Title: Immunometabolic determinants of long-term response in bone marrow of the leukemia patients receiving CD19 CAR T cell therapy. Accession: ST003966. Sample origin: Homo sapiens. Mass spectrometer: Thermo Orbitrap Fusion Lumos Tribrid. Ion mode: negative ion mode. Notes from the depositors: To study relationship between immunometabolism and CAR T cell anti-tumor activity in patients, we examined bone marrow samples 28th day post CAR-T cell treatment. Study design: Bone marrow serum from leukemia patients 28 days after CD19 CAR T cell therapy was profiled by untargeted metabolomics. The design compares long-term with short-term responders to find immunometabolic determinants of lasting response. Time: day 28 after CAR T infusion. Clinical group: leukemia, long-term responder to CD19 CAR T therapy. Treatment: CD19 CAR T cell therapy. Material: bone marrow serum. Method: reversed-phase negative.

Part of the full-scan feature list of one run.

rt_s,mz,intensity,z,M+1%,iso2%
567,571.0019,2.6e5,-,-,-
567,517.0493,2.5e5,-,-,-
568,299.2230,5.2e5,-,-,-
568,497.0610,3.4e5,-,-,-
568,437.0050,8.5e5,-,-,-
568,460.9866,3.1e5,-,-,-
568,609.0388,2.8e5,-,-,-
569,469.0112,9.4e5,-,-,-
569,483.0273,6.3e5,-,-,-
569,469.2268,6.3e5,-,-,-
569,515.0336,4.7e5,-,-,-
569,525.0369,4.4e5,-,-,-
569,607.0221,4.1e5,-,-,-
569,545.0431,3.9e5,-,-,-
569,505.0494,3.8e5,-,-,-
569,565.0318,3.8e5,-,-,-
569,557.0050,3.6e5,-,-,-
569,306.9824,3.3e5,-,-,-
569,611.0349,2.9e5,-,-,-
569,685.5296,2.7e5,-,-,-
570,538.9960,3.4e5,-,-,-
570,188.9978,2.5e5,-,-,-
570,497.0052,7.1e5,-,-,-
570,503.0337,5.0e5,-,-,-
570,524.9989,4.2e5,-,-,-
570,497.0430,3.6e5,-,-,-
570,438.9832,3.1e5,-,-,-
570,617.0254,3.1e5,-,-,-
570,462.9831,3.0e5,-,-,-
570,591.0481,2.9e5,-,-,-
570,516.9929,2.7e5,-,-,-
571,443.0336,4.7e5,-,-,-
571,526.9956,3.2e5,-,-,-
571,507.0458,2.7e5,-,-,-
571,121.0444,2.9e5,-,-,-
572,563.0533,3.8e5,-,-,-
572,589.0314,3.7e5,-,-,-
573,449.3278,1.0e6,-,-,-
573,585.0381,2.4e5,-,-,-
573,562.9958,2.3e5,-,-,-
574,297.2073,1.2e6,-,-,-
574,551.0151,4.0e5,-,-,-
574,313.2387,3.2e5,-,-,-
574,209.0038,2.8e5,-,-,-
574,218.9883,2.5e5,-,-,-
574,479.3381,6.2e5,-,-,-
574,527.0521,3.6e5,-,-,-
574,545.0625,2.8e5,-,-,-
574,413.0421,2.7e5,-,-,-
575,450.9831,3.9e5,-,-,-
575,236.9793,3.0e5,-,-,-
575,402.9832,2.6e5,-,-,-
575,518.9894,2.5e5,-,-,-
575,206.9883,2.4e5,-,-,-
575,245.0032,2.4e5,-,-,-
576,529.0114,7.6e5,-,-,-
576,533.0243,5.3e5,-,-,-
576,470.9889,5.2e5,-,-,-
576,448.9866,4.1e5,-,-,-
576,573.0373,3.6e5,-,-,-
576,564.3309,3.2e5,-,-,-
576,872.5616,2.8e5,-,-,-
576,486.9830,2.6e5,-,-,-
576,242.9866,7.3e5,-,-,-
576,269.0023,6.3e5,-,-,-
576,514.9956,4.5e5,-,-,-
576,535.0401,3.7e5,-,-,-
576,513.0556,2.2e5,-,-,-
577,178.2950,6.1e5,-,-,-
577,553.0310,4.4e5,-,-,-
577,537.0376,3.8e5,-,-,-
577,390.9825,3.3e5,-,-,-
577,506.9892,3.2e5,-,-,-
577,583.0016,2.4e5,-,-,-
577,466.3305,5.7e5,-,-,-
577,482.9892,4.4e5,-,-,-
577,446.9896,4.1e5,-,-,-
577,547.0019,4.0e5,-,-,-
577,471.2424,3.6e5,-,-,-
577,529.0673,3.3e5,-,-,-
577,414.9831,2.9e5,-,-,-
578,487.3278,9.3e5,-,-,-
578,513.0363,5.8e5,-,-,-
578,531.0466,4.1e5,-,-,-
578,591.0279,3.4e5,-,-,-
578,555.0467,3.1e5,-,-,-
578,129.0557,2.4e5,-,-,-
578,265.0100,2.3e5,-,-,-
578,762.5083,4.0e5,-,-,-
578,197.0031,2.7e5,-,-,-
579,595.3858,6.6e5,-,-,-
579,178.2976,6.2e5,-,-,-
579,559.0411,4.7e5,-,-,-
579,422.9899,4.5e5,-,-,-
579,190.9283,3.2e5,-,-,-
579,494.9892,3.0e5,-,-,-
580,571.0208,3.4e5,-,-,-
580,583.0213,2.8e5,-,-,-
580,581.0443,3.9e5,-,-,-
580,435.3120,3.8e5,-,-,-
580,567.0079,3.8e5,-,-,-
580,871.5515,3.2e5,-,-,-
581,565.0307,2.9e5,-,-,-
581,270.9812,2.5e5,-,-,-
581,605.0253,2.4e5,-,-,-
581,347.2228,6.0e5,-,-,-
581,579.0081,2.5e5,-,-,-
582,277.1443,9.0e5,-,-,-
582,313.2387,2.5e5,-,-,-
583,335.2230,7.4e5,-,-,-
583,654.3034,6.8e5,-,-,-
583,347.1629,3.4e5,-,-,-
583,658.2465,3.7e5,-,-,-
583,571.0021,2.7e5,-,-,-
584,299.2230,1.2e6,-,-,-
584,359.2228,6.4e5,-,-,-
584,517.2421,6.0e5,-,-,-
584,323.2230,3.3e5,-,-,-
585,285.2071,3.8e5,-,-,-
585,559.0020,2.4e5,-,-,-
585,257.0034,2.3e5,-,-,-
586,562.3153,1.2e6,1,33,-
586,333.2050,8.5e5,-,-,-
586,390.9820,3.6e5,-,-,-
586,265.0100,2.8e5,-,-,-
586,575.0534,3.5e5,-,-,-
586,462.9833,2.6e5,-,-,-
586,555.0466,2.6e5,-,-,-
587,475.3066,1.2e6,-,-,-
587,283.0796,8.9e5,-,-,-
587,607.0221,2.9e5,-,-,-
587,525.0559,2.5e5,-,-,-
587,550.2461,2.4e5,-,-,-
587,480.9711,2.4e5,-,-,-
587,624.2043,7.7e5,-,-,-
587,619.0216,2.8e5,-,-,-
588,719.5353,7.4e5,-,-,-
588,615.0466,3.1e5,-,-,-
588,245.0034,2.6e5,-,-,-
588,218.9884,2.3e5,-,-,-
589,564.3302,2.6e5,-,-,-
589,629.0245,2.8e5,-,-,-
590,850.5604,7.9e5,-,-,-
590,337.2386,4.8e5,-,-,-
590,129.0557,2.1e5,-,-,-
590,474.9636,3.7e5,-,-,-
590,872.5616,3.2e5,-,-,-
590,465.0364,2.4e5,-,-,-
591,568.2660,8.4e5,-,-,-
591,475.3053,4.4e5,-,-,-
592,383.2802,5.3e5,-,-,-
592,178.2994,3.9e5,-,-,-
592,340.9853,2.3e5,-,-,-
592,192.9894,2.6e5,-,-,-
593,173.9262,2.6e5,-,-,-
593,597.0556,2.1e5,-,-,-
593,552.3675,1.4e6,1,33,-
593,544.2660,9.8e5,-,-,-
593,720.5385,3.8e5,-,-,-
593,575.0340,3.0e5,-,-,-
593,363.0261,2.5e5,-,-,-
593,190.9935,2.1e5,-,-,-
594,481.3536,1.2e6,1,30,-
594,221.1547,1.4e6,-,-,-
594,579.0081,2.5e5,-,-,-
595,492.3462,4.4e5,-,-,-
595,327.2544,4.0e5,-,-,-
595,516.9927,2.1e5,-,-,-
596,349.2384,5.7e5,-,-,-
596,643.0405,2.4e5,-,-,-
596,103.9314,2.0e5,-,-,-
597,231.9317,5.0e5,-,-,-
597,685.5295,3.7e5,-,-,-
597,129.9363,3.4e5,-,-,-
597,629.0249,2.2e5,-,-,-
597,565.0305,2.2e5,-,-,-
597,329.9018,2.6e5,-,-,-
597,205.0092,2.2e5,-,-,-
597,132.8678,2.1e5,-,-,-
597,243.0057,2.1e5,-,-,-
598,816.5766,3.9e5,-,-,-
598,448.9863,2.3e5,-,-,-
598,277.0096,2.0e5,-,-,-
598,633.0375,2.6e5,-,-,-
598,265.0102,2.5e5,-,-,-
598,559.0020,2.1e5,-,-,-
600,419.3020,6.0e5,-,-,-
600,768.5552,4.7e5,-,-,-
600,898.5774,3.0e5,-,-,-
600,307.0188,2.8e5,-,-,-
600,443.0337,2.4e5,-,-,-
600,581.0051,2.3e5,-,-,-
600,548.9989,2.3e5,-,-,-
600,424.9867,2.2e5,-,-,-
600,793.5358,2.2e5,-,-,-
600,631.0412,1.9e5,-,-,-
600,878.5920,5.1e5,-,-,-
600,531.0464,2.1e5,-,-,-
601,870.5481,6.6e5,-,-,-
601,297.2437,4.9e5,-,-,-
